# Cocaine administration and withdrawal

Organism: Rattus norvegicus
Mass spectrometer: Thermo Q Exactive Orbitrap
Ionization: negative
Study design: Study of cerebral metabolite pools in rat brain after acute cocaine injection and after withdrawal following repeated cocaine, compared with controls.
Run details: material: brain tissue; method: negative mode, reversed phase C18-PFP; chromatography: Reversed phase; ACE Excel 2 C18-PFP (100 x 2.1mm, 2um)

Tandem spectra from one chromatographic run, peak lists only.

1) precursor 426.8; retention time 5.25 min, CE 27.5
Vs, >60%: 319.2	368.2
S, 25-60%: 369.3
M, 5-25%: 163.0	320.2	321.2	363.3
W, <5%: 370.4	381.2	382.2	407.2	408.2	409.4	412.4

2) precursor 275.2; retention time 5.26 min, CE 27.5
Vs, >60%: 231.2
M, 5-25%: 177.1	257.2
W, <5%: 232.1

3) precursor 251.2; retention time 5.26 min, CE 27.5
Vs, >60%: 233.1
M, 5-25%: 206.2	234.2	251.1
W, <5%: 83.1	123.0	137.2	205.2	215.0	231.3

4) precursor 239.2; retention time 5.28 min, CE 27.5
Vs, >60%: 239.2
M, 5-25%: 221.3
W, <5%: 83.0	97.0	222.3

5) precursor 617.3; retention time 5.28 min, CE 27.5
Vs, >60%: 301.3	315.0	437.2
S, 25-60%: 240.9
M, 5-25%: 222.9	257.3	258.2	302.3	438.2
W, <5%: 203.2	242.1	316.1	333.1	455.3

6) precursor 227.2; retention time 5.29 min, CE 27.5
Vs, >60%: 227.1
W, <5%: 209.3	210.2

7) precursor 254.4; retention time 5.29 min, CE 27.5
Vs, >60%: 254.4
M, 5-25%: 197.2	211.2	233.4	234.3	235.2
W, <5%: 183.0	209.3	238.2	248.5

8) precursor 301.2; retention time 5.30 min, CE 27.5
Vs, >60%: 257.2
W, <5%: 203.1	223.3	283.1

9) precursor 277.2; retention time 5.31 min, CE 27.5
Vs, >60%: 233.2
M, 5-25%: 179.1	259.3
W, <5%: 191.2	203.3	219.2	234.2	257.1	260.2	275.3

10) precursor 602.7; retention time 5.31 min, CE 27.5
Vs, >60%: 277.2	301.2
S, 25-60%: 257.2
M, 5-25%: 278.3	302.2
W, <5%: 203.1	225.1	258.2	279.3	299.2

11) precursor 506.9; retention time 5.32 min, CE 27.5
Vs, >60%: 279.2
S, 25-60%: 361.2	389.3
M, 5-25%: 152.9	351.3	365.3	407.3	463.5	475.3	476.5	477.6	487.3	489.3	505.2

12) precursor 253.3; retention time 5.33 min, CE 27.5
Vs, >60%: 253.2
W, <5%: 235.2
